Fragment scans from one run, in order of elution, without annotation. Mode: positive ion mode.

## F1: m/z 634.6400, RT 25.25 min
masses = [252.2100, 253.2249, 264.2263, 265.2215, 266.2032, 266.8214, 282.2083, 283.2141, 284.2074, 368.3176, 369.3408, 370.3336, 603.6115, 604.5801, 614.7377, 615.7203, 616.5821];
heights = [14, 13, 370, 436, 228, 11, 52, 60, 36, 37, 42, 20, 46, 125, 24, 334, 999];

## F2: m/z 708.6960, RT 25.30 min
masses = [227.2059, 323.2983, 329.1937, 341.2225, 365.2817, 409.2725, 411.3600, 416.3640, 435.2232, 437.3845, 464.3729, 465.1927, 505.2240, 521.5365, 535.4150, 575.4485, 577.3714, 603.5421, 606.4437, 626.6102, 631.6356, 632.5919, 633.2434, 635.3308, 647.6545, 648.4222, 649.2435, 650.5264, 651.4493, 662.3367, 663.3672, 672.6558, 673.6265, 689.7762, 690.5305, 691.4296];
heights = [67, 86, 71, 136, 88, 224, 117, 79, 158, 68, 105, 80, 91, 81, 68, 78, 129, 149, 75, 69, 73, 912, 74, 110, 122, 333, 251, 899, 71, 139, 175, 72, 256, 175, 927, 999];

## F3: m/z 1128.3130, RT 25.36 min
masses = [147.0656, 149.0449, 150.0439, 167.0553, 207.0321, 209.0112, 221.0844, 222.0852, 225.0429, 226.0434, 239.0949, 240.0963, 266.9991, 267.9984, 281.0513, 282.0518, 283.0284, 285.0099, 286.0102, 299.0612, 300.0618, 326.9669, 341.0178, 342.0186, 344.9764, 345.9789, 355.0702, 356.0712, 359.0281, 360.0298, 400.9846, 401.9843, 415.0363, 416.0362, 429.0895, 430.0894];
heights = [215, 709, 49, 88, 197, 96, 999, 182, 547, 126, 246, 57, 189, 69, 811, 242, 51, 391, 129, 518, 173, 104, 755, 277, 109, 59, 815, 429, 415, 189, 195, 107, 253, 87, 112, 90];

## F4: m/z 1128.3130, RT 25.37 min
masses = [147.0656, 149.0448, 167.0555, 207.0325, 209.0121, 221.0844, 225.0428, 227.0232, 239.0949, 265.0205, 266.9990, 268.9785, 281.0511, 283.0296, 285.0099, 295.1015, 297.8647, 299.0616, 324.9866, 326.9656, 341.0177, 342.9962, 344.9766, 355.0700, 359.0285, 400.9849, 415.0367, 418.9947, 429.0888, 433.8781, 460.9512, 474.7882, 475.0013, 489.0533, 534.9669, 784.3273];
heights = [195, 647, 85, 216, 74, 983, 659, 20, 299, 52, 241, 34, 954, 52, 407, 56, 13, 649, 75, 135, 890, 30, 173, 999, 538, 300, 337, 89, 221, 15, 41, 13, 55, 20, 22, 13];

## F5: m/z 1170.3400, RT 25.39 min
masses = [294.2236, 333.2630, 475.7816, 547.4315, 664.3629, 753.6275, 776.6088, 783.5306, 830.9413, 835.8586, 843.5561, 893.7267, 919.1097, 924.0695, 941.2070, 959.6456, 1000.2360, 1001.5529, 1024.2386, 1037.6261, 1060.6328, 1085.7816, 1092.0525, 1094.1320, 1110.0054, 1110.8119, 1114.8324, 1126.3051, 1133.5621, 1149.9232, 1151.9122, 1152.9586, 1159.7262];
heights = [134, 79, 100, 505, 112, 652, 186, 561, 329, 600, 66, 114, 84, 303, 103, 533, 164, 410, 74, 212, 119, 434, 62, 174, 384, 383, 78, 353, 181, 354, 999, 731, 575];

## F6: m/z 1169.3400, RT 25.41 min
masses = [319.1600, 586.2051, 625.6912, 633.7465, 683.0406, 726.6902, 751.4178, 753.5534, 815.7031, 820.8184, 825.6990, 835.8560, 843.4326, 894.0674, 899.6987, 918.8362, 943.4623, 955.1583, 980.9892, 994.9697, 1003.5285, 1025.6804, 1029.0891, 1036.8862, 1037.7260, 1097.0560, 1106.9635, 1109.2667, 1109.9271, 1111.0906, 1119.6532, 1132.9163, 1133.8497, 1134.6324, 1150.9607, 1151.9778];
heights = [87, 128, 106, 93, 178, 94, 208, 96, 143, 281, 100, 137, 115, 84, 175, 95, 147, 83, 78, 157, 97, 76, 97, 89, 120, 118, 138, 597, 202, 213, 274, 150, 166, 89, 999, 910];

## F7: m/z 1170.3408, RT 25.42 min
masses = [525.8317, 645.4443, 667.4327, 686.0296, 690.6075, 853.7734, 915.7250, 919.5485, 921.9385, 924.9863, 938.6732, 939.7006, 942.3076, 943.5280, 965.8020, 967.8262, 981.2382, 982.0867, 994.7875, 1026.1082, 1031.9602, 1058.4503, 1067.7557, 1097.3839, 1098.3257, 1112.0618, 1112.7765, 1120.7361, 1122.5565, 1128.3992, 1129.4435, 1135.9304, 1137.4086, 1148.6951, 1153.9043, 1154.8562];
heights = [63, 49, 73, 99, 129, 72, 68, 165, 63, 80, 178, 62, 106, 103, 55, 147, 56, 60, 85, 56, 93, 62, 145, 103, 88, 541, 126, 109, 111, 284, 57, 93, 117, 66, 999, 148];

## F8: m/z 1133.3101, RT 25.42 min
masses = [147.0655, 149.0448, 150.0442, 151.0415, 207.0317, 221.0844, 222.0847, 223.0810, 225.0430, 226.0431, 227.0392, 239.0952, 266.9993, 281.0511, 282.0520, 283.0488, 284.0506, 285.0095, 286.0100, 287.0070, 299.0621, 300.0612, 301.0590, 341.0175, 342.0183, 343.0154, 344.0146, 355.0703, 356.0696, 357.0676, 358.0670, 359.0306, 360.0309, 361.0257, 362.0247, 402.9821];
heights = [322, 932, 209, 224, 212, 999, 450, 338, 551, 256, 287, 234, 240, 742, 438, 460, 174, 283, 214, 264, 465, 292, 348, 517, 445, 499, 227, 385, 431, 552, 231, 338, 247, 358, 196, 202];

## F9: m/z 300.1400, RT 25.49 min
masses = [70.0880, 86.1171, 114.1424, 121.1427, 123.0344, 126.9246, 148.9660, 151.0404, 182.2010, 185.0876, 200.2156, 206.1289, 209.1516, 210.9486, 214.8077, 236.1984, 240.2741, 242.1383, 245.1547, 259.9377, 264.1731, 268.1240, 282.2440, 283.2010];
heights = [62, 532, 547, 70, 223, 261, 49, 64, 332, 336, 375, 132, 139, 379, 88, 560, 88, 79, 806, 260, 342, 429, 977, 999];

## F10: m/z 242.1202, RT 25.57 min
masses = [81.0953, 83.0751, 96.1266, 98.0773, 101.0871, 110.1170, 114.0961, 120.9303, 124.1541, 127.0991, 130.0423, 138.9804, 139.8811, 141.1701, 143.0057, 159.1242, 166.1878, 168.1051, 169.0479, 170.1969, 180.2023, 182.1326, 183.2263, 184.0921, 185.1160, 196.2115, 198.1046, 198.8494, 199.8272, 205.1149, 206.1748, 207.1511, 213.8802, 223.2188, 224.2216, 225.1746];
heights = [19, 41, 18, 111, 23, 27, 51, 21, 32, 24, 17, 18, 52, 27, 63, 44, 103, 29, 139, 75, 68, 999, 166, 50, 70, 165, 23, 38, 139, 42, 34, 32, 160, 182, 876, 258];

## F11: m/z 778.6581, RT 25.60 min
masses = [646.6130, 654.5836, 713.5640, 718.4897, 731.4759, 742.9781, 743.5847, 760.5174, 761.5255, 762.5045, 763.2070];
heights = [10, 18, 12, 11, 62, 128, 999, 121, 228, 20, 10];

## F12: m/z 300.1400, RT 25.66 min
masses = [95.0353, 97.1316, 98.0498, 114.1490, 116.0069, 123.1417, 127.1276, 128.0667, 135.1675, 137.1364, 164.9552, 192.9462, 213.0269, 226.1066, 227.7758, 235.2693, 240.1523, 241.1029, 256.0573, 258.1539, 265.3185, 273.2876, 282.2551, 283.1924, 284.9362];
heights = [42, 136, 57, 535, 53, 168, 53, 124, 128, 131, 92, 52, 40, 158, 133, 105, 182, 68, 377, 440, 97, 80, 999, 683, 119];

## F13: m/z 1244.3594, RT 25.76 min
masses = [549.8111, 574.3511, 577.5977, 755.3542, 760.5199, 814.4136, 838.4748, 846.6091, 895.8896, 896.6797, 922.7618, 957.4751, 999.0430, 1073.1268, 1097.0173, 1102.7371, 1107.9480, 1147.8751, 1156.7120, 1159.7253, 1170.9093, 1199.9601, 1202.7061, 1205.2148, 1224.0043, 1226.9431, 1228.1136];
heights = [122, 142, 134, 146, 104, 58, 122, 384, 146, 210, 261, 336, 81, 146, 115, 106, 149, 146, 90, 151, 112, 331, 89, 189, 116, 999, 193];

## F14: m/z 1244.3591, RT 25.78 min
masses = [275.2532, 355.3010, 513.1549, 626.4017, 709.6642, 738.2583, 740.7712, 783.7059, 825.8189, 895.7971, 911.8452, 921.7991, 924.0753, 937.8996, 996.1344, 1005.8673, 1009.7828, 1084.0269, 1093.1755, 1095.9786, 1111.8987, 1128.1204, 1141.6553, 1180.5259, 1184.9796, 1188.9319, 1197.8508, 1198.9250, 1200.1967, 1208.1609, 1215.1779, 1217.0266, 1220.7200, 1225.9962, 1226.9194, 1228.0076];
heights = [26, 28, 56, 32, 52, 127, 55, 41, 78, 154, 74, 15, 201, 78, 54, 31, 20, 60, 36, 32, 296, 42, 75, 188, 105, 125, 24, 96, 50, 96, 29, 22, 70, 714, 999, 29];

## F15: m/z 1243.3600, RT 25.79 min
masses = [409.2081, 517.7172, 572.2791, 641.1747, 735.9293, 778.6017, 796.6113, 811.7089, 881.6934, 894.6923, 895.7425, 918.8561, 923.0637, 989.8417, 1011.1910, 1011.7940, 1020.0244, 1059.8730, 1082.0470, 1113.1432, 1126.8430, 1133.0371, 1141.3497, 1149.4482, 1167.4906, 1169.0844, 1183.3007, 1185.9391, 1194.8597, 1196.8871, 1203.8701, 1210.8606, 1212.7651, 1224.7428, 1225.7762, 1226.8269];
heights = [45, 114, 36, 62, 61, 50, 50, 44, 46, 45, 62, 90, 85, 45, 36, 93, 57, 36, 79, 44, 50, 89, 63, 59, 41, 119, 162, 40, 57, 78, 107, 105, 55, 756, 999, 51];

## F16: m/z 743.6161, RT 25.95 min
masses = [220.9798, 237.0300, 253.0568, 439.4578, 459.4199, 461.3427, 465.4417, 467.3674, 473.3011, 477.2513, 479.1619, 487.3588, 489.3516, 491.2585, 493.4685, 495.4004, 507.3588, 515.4064, 517.4850, 521.5410, 543.4303, 545.4592, 549.4807, 571.4742, 577.4977, 599.5212, 655.4630, 683.5406, 685.6403, 701.5963, 708.6494, 713.4040, 724.8192, 725.6060, 731.5974, 743.6241];
heights = [21, 34, 17, 50, 17, 429, 76, 19, 199, 16, 31, 471, 185, 85, 38, 14, 35, 207, 42, 28, 194, 27, 51, 264, 64, 336, 11, 31, 11, 48, 13, 58, 53, 185, 31, 999];

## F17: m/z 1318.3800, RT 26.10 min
masses = [657.6164, 777.7702, 795.5334, 837.0676, 949.4933, 960.0236, 969.8990, 983.7892, 1019.3566, 1033.7363, 1062.7527, 1072.2754, 1088.5784, 1159.9531, 1185.8506, 1212.7842, 1213.8561, 1229.3113, 1232.9385, 1233.8469, 1236.1825, 1258.0626, 1260.1333, 1261.2184, 1267.7460, 1268.9303, 1270.0417, 1273.8542, 1278.8534, 1279.9808, 1283.0288, 1284.6908, 1286.2015, 1300.0073, 1300.9574, 1301.9252];
heights = [150, 136, 93, 63, 136, 76, 189, 289, 121, 49, 56, 184, 260, 164, 104, 137, 158, 175, 102, 169, 55, 305, 251, 227, 193, 98, 375, 121, 54, 298, 270, 286, 161, 999, 161, 75];

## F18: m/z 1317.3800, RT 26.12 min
masses = [475.3835, 581.2936, 829.4060, 925.9739, 947.0333, 950.1694, 969.8689, 977.7628, 986.1364, 996.9442, 998.6608, 1010.9551, 1072.4822, 1155.0244, 1158.7804, 1183.1509, 1185.9128, 1202.8849, 1228.2545, 1229.3037, 1243.3547, 1256.6124, 1257.2848, 1258.0470, 1259.8522, 1271.1715, 1271.9945, 1274.4645, 1278.0276, 1280.1663, 1281.8042, 1282.9214, 1286.9438, 1290.5444, 1299.0797, 1299.9819];
heights = [131, 53, 58, 61, 56, 71, 50, 53, 47, 99, 49, 53, 63, 72, 55, 51, 136, 56, 152, 274, 49, 68, 189, 72, 118, 52, 68, 64, 80, 71, 80, 96, 50, 76, 999, 375];

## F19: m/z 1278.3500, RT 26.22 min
masses = [280.9487, 281.9759, 283.1400, 325.1456, 327.0214, 341.1056, 343.0188, 355.0927, 356.0779, 357.0724, 429.0842, 430.0515, 431.0753, 503.0424, 504.0327, 505.0681, 577.0893, 1162.0634, 1165.9598, 1178.0753, 1189.9722, 1191.1625, 1204.1185, 1216.1301, 1218.0593, 1219.1573, 1220.4963, 1225.0016, 1226.0382, 1232.1372, 1238.9562, 1241.9858, 1243.0886, 1260.0085, 1260.9426, 1262.0458];
heights = [258, 56, 76, 91, 62, 208, 71, 764, 217, 125, 381, 358, 226, 242, 178, 139, 88, 61, 60, 134, 74, 81, 106, 230, 294, 71, 70, 157, 58, 62, 80, 165, 135, 999, 602, 56];

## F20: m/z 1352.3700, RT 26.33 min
masses = [280.9561, 282.0252, 283.0425, 295.0308, 296.8375, 324.8589, 326.0549, 326.9811, 328.0298, 340.9120, 342.0110, 342.9718, 344.9518, 355.0069, 356.0356, 356.9547, 359.0251, 359.9703, 360.8640, 398.9015, 415.0359, 427.4944, 429.0034, 429.9945, 431.0106, 476.4172, 503.0982, 503.9717, 505.0501, 577.0034, 579.0399, 1292.1168, 1318.5685, 1319.2538, 1334.1456, 1335.1138];
heights = [247, 68, 31, 30, 20, 132, 87, 117, 18, 359, 88, 106, 24, 535, 238, 214, 23, 33, 40, 21, 30, 22, 999, 390, 206, 18, 403, 115, 134, 40, 27, 25, 26, 30, 24, 19];

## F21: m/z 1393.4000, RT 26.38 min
masses = [704.4308, 873.8209, 883.3613, 934.7437, 1003.8738, 1058.7643, 1062.7146, 1080.5281, 1109.0516, 1136.1383, 1137.0746, 1138.6248, 1146.9519, 1257.7296, 1307.6658, 1328.0621, 1333.3630, 1334.3900, 1336.1797, 1339.0065, 1348.3557, 1349.1454, 1356.9948, 1358.1500, 1359.8124, 1370.8165, 1371.6163, 1374.8215, 1375.9615, 1391.6965];
heights = [206, 118, 44, 309, 202, 83, 145, 89, 115, 52, 132, 87, 183, 101, 240, 145, 319, 125, 52, 83, 251, 48, 103, 177, 171, 149, 89, 731, 999, 231];

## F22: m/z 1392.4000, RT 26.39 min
masses = [383.0609, 574.7570, 579.3537, 623.5020, 733.2887, 753.7031, 899.1322, 941.4458, 1074.0330, 1100.9935, 1144.2268, 1145.8682, 1160.1709, 1166.0732, 1178.1659, 1192.3663, 1194.0021, 1205.7067, 1243.1067, 1248.0756, 1278.2299, 1302.9501, 1307.6777, 1316.9320, 1329.8218, 1331.9841, 1333.1295, 1336.3000, 1337.6501, 1345.9995, 1355.7363, 1356.4376, 1357.6464, 1362.1090, 1373.8916, 1375.0574];
heights = [53, 74, 130, 71, 140, 126, 93, 84, 112, 71, 57, 197, 93, 94, 121, 129, 120, 80, 129, 87, 81, 55, 51, 57, 119, 112, 77, 50, 124, 106, 132, 142, 69, 94, 999, 402];

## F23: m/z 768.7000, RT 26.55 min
masses = [465.3973, 466.3959, 467.3572, 468.3951, 469.3732, 493.3813, 494.4075, 495.3797, 496.3895, 497.3848, 521.4577, 522.4202, 523.4090, 524.4192, 525.4055, 549.4565, 550.4589, 551.4541, 552.5092, 553.5015, 577.4843, 578.4948, 579.4747, 607.5598, 732.8438, 749.7123, 750.7090, 751.6249, 768.7086];
heights = [13, 35, 337, 834, 621, 292, 950, 999, 311, 304, 129, 416, 522, 150, 163, 87, 394, 543, 31, 33, 89, 362, 648, 24, 11, 14, 125, 245, 58];

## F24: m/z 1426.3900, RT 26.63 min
masses = [325.0968, 326.0788, 327.0883, 341.0066, 342.2070, 343.0710, 345.0343, 355.0585, 356.0652, 357.1364, 359.0072, 360.0423, 361.0642, 369.2860, 371.1355, 415.1248, 416.0438, 417.0417, 429.0055, 430.1335, 431.1041, 490.5382, 503.0361, 504.0355, 505.1413, 577.0984, 578.2390, 910.7650, 951.4331, 1006.0276, 1371.2830, 1392.0741, 1393.2020, 1407.2338, 1408.0676, 1409.0851];
heights = [123, 49, 196, 469, 276, 99, 53, 792, 342, 199, 86, 42, 83, 62, 54, 142, 59, 51, 999, 516, 252, 34, 410, 262, 170, 38, 48, 34, 34, 53, 37, 31, 34, 36, 86, 49];

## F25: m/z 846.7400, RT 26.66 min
masses = [545.4689, 546.4750, 547.4736, 548.4858, 549.4618, 550.4815, 551.4492, 573.4728, 574.4553, 575.4609, 576.4506, 577.5294, 599.5663, 600.4893, 601.4844, 602.4969, 603.5159, 717.6752, 731.6859, 811.7061, 828.7615, 829.6694];
heights = [21, 62, 179, 387, 366, 32, 26, 56, 164, 191, 18, 15, 52, 219, 286, 31, 41, 10, 10, 83, 66, 999];

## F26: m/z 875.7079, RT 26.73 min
masses = [569.4825, 571.4930, 573.4685, 574.4426, 575.4421, 576.5099, 593.4449, 595.4152, 596.4252, 597.4410, 598.4274, 599.4728, 619.4466, 621.4424, 622.4178, 623.4734, 857.6694, 858.6620, 875.7025];
heights = [10, 12, 68, 10, 18, 9, 114, 728, 68, 110, 13, 46, 31, 529, 47, 35, 21, 13, 999];

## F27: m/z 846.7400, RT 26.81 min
masses = [261.2458, 262.2561, 312.2818, 313.2176, 545.4455, 546.4260, 547.4151, 548.4658, 549.4565, 550.4628, 551.4428, 571.4230, 572.4570, 573.4298, 574.4273, 575.4559, 576.4781, 577.4825, 599.4550, 600.4797, 601.4709, 602.4792, 603.5355, 604.4893, 605.4966, 811.6174, 829.6183];
heights = [17, 19, 11, 14, 21, 67, 117, 144, 271, 316, 356, 36, 149, 207, 128, 172, 44, 58, 27, 109, 150, 34, 55, 16, 17, 177, 999];

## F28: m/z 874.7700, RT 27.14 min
masses = [573.4703, 574.5129, 575.4770, 576.4811, 577.4828, 578.5090, 579.5315, 599.5318, 600.5161, 601.5291, 602.5311, 603.5072, 604.5313, 605.5323, 838.9100, 839.7031, 856.7621, 857.7239];
heights = [133, 411, 539, 471, 456, 17, 12, 26, 89, 210, 390, 464, 12, 15, 17, 107, 92, 999];

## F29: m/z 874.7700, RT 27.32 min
masses = [261.2202, 573.4983, 574.5199, 575.5538, 576.5558, 577.5281, 578.5388, 579.5296, 599.5412, 600.5252, 601.5153, 602.5266, 603.5330, 839.7515, 856.9368, 857.7628, 858.6024];
heights = [12, 34, 121, 190, 261, 325, 156, 164, 60, 249, 326, 57, 52, 129, 67, 999, 11];

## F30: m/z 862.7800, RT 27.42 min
masses = [263.1600, 551.4282, 561.3839, 562.4230, 563.4318, 564.4507, 565.4222, 566.4224, 567.5410, 573.4254, 574.4583, 575.4401, 576.4288, 577.5070, 578.4799, 579.4597, 587.4390, 588.4243, 589.4119, 590.4413, 591.4345, 592.4503, 593.4891, 601.4594, 602.4290, 603.4434, 604.4971, 605.4359, 617.4969, 747.4856, 826.4980, 827.6504, 844.7657, 845.6424, 846.4420];
heights = [17, 15, 144, 376, 618, 686, 693, 14, 11, 21, 77, 158, 318, 356, 35, 56, 104, 373, 529, 96, 113, 10, 12, 104, 392, 515, 24, 22, 10, 12, 12, 133, 70, 999, 11];

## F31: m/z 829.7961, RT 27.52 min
masses = [95.0852, 121.9149, 225.2224, 258.1859, 265.2513, 272.2959, 401.8150, 437.2664, 523.4711, 570.5477, 627.8887, 663.7865, 783.0476, 812.8077];
heights = [99, 40, 102, 43, 39, 60, 41, 39, 410, 999, 38, 39, 41, 46];

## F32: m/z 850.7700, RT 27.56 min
masses = [549.5239, 550.5617, 551.5208, 552.5676, 553.5656, 575.5715, 576.5634, 577.5550, 578.5540, 579.5549, 603.5732, 604.5662, 605.5742, 815.8716, 832.8348, 833.7759];
heights = [342, 999, 929, 14, 11, 167, 585, 796, 428, 470, 32, 170, 203, 16, 24, 321];

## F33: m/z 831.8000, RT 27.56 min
masses = [95.0852, 97.1012, 109.1012, 111.1166, 121.1014, 123.1167, 125.1312, 135.1173, 137.1317, 225.2222, 226.2249, 256.1141, 272.2970, 273.3006, 300.2628, 415.4094, 501.4662, 523.4726, 524.4756, 525.4789, 549.4837, 570.5469, 571.5504, 572.5538, 575.5046, 577.5168, 603.5358, 790.1061];
heights = [50, 14, 39, 22, 21, 24, 12, 23, 18, 48, 45, 10, 44, 26, 12, 10, 35, 119, 378, 378, 27, 187, 741, 999, 67, 17, 19, 11];

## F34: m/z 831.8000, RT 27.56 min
masses = [501.4654, 523.4357, 524.4284, 525.4214, 549.4177, 569.5743, 570.5015, 571.5029, 572.4794, 573.2778, 575.4085, 577.4601, 603.5009, 813.6483, 814.6854];
heights = [12, 135, 349, 360, 77, 11, 275, 904, 999, 11, 140, 42, 42, 32, 93];

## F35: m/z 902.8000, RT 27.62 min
masses = [339.3326, 601.4423, 602.4711, 603.4510, 604.4680, 605.4578, 629.6344, 866.6910, 867.7543, 884.7593, 885.6776];
heights = [15, 263, 887, 999, 381, 349, 13, 11, 94, 119, 746];

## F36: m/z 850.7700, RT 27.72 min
masses = [263.2349, 313.3080, 314.3195, 548.5568, 549.5467, 550.5231, 551.5369, 552.5406, 553.5173, 575.5115, 576.5314, 577.5138, 578.5247, 579.5374, 603.5631, 604.6605, 605.5800, 815.7222, 832.7670, 833.7654];
heights = [14, 13, 18, 19, 95, 266, 476, 622, 625, 229, 875, 999, 187, 214, 15, 46, 55, 32, 13, 158];

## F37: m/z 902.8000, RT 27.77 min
masses = [339.2828, 340.3113, 575.5323, 576.5350, 577.5392, 578.5165, 579.6024, 599.5740, 600.5591, 601.5461, 602.5230, 603.5057, 604.5160, 605.5211, 606.6045, 607.5325, 627.5401, 628.5562, 629.5053, 867.0120, 867.8507, 884.8352, 885.7572, 886.4765];
heights = [14, 15, 13, 12, 48, 70, 66, 32, 117, 269, 607, 687, 371, 354, 34, 40, 21, 75, 104, 24, 122, 155, 999, 10];

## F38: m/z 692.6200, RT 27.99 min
masses = [218.1360, 230.0956, 244.1293, 245.2658, 248.1904, 260.2707, 289.3067, 313.3430, 369.2901, 370.3149, 371.3155, 396.2355, 437.2892, 450.2398, 505.3708, 511.1212, 547.3994, 553.5399, 598.3542, 605.3989, 621.4417, 628.3481, 632.4440, 633.0850, 634.4759, 657.3947, 674.5038, 675.6459];
heights = [11, 12, 36, 17, 11, 14, 23, 10, 412, 999, 586, 16, 18, 11, 12, 16, 16, 25, 17, 20, 17, 11, 12, 21, 11, 18, 131, 381];

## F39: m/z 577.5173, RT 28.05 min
masses = [121.0668, 123.0470, 125.0490, 135.0302, 137.0625, 139.0358, 149.1587, 151.0400, 153.1183, 163.1655, 165.0854, 177.1169, 179.1009, 181.1286, 191.1736, 221.1846, 237.1375, 239.1613, 247.2130, 265.2326, 266.2122, 295.2983, 297.2074, 303.3497, 313.2570, 321.2413, 323.3364, 503.5263, 521.4418, 577.5132];
heights = [40, 57, 17, 106, 65, 22, 76, 60, 23, 47, 57, 28, 16, 11, 12, 57, 23, 415, 230, 999, 21, 13, 24, 23, 218, 177, 11, 110, 21, 955];

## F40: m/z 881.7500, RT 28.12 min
masses = [577.4722, 578.4937, 579.4968, 580.4937, 581.4776, 582.5132, 597.4404, 599.4660, 600.4468, 601.4656, 603.4929, 605.4910, 606.5188, 607.5032, 608.4977, 625.4796, 626.4675, 627.5751, 863.8165];
heights = [134, 28, 68, 77, 63, 21, 85, 999, 46, 51, 90, 26, 46, 37, 12, 777, 35, 11, 14];

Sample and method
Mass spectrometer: LTQ Velos ETD
Run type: pooled QC
Method: LC-MS/MS lipidomics, positive mode
Title: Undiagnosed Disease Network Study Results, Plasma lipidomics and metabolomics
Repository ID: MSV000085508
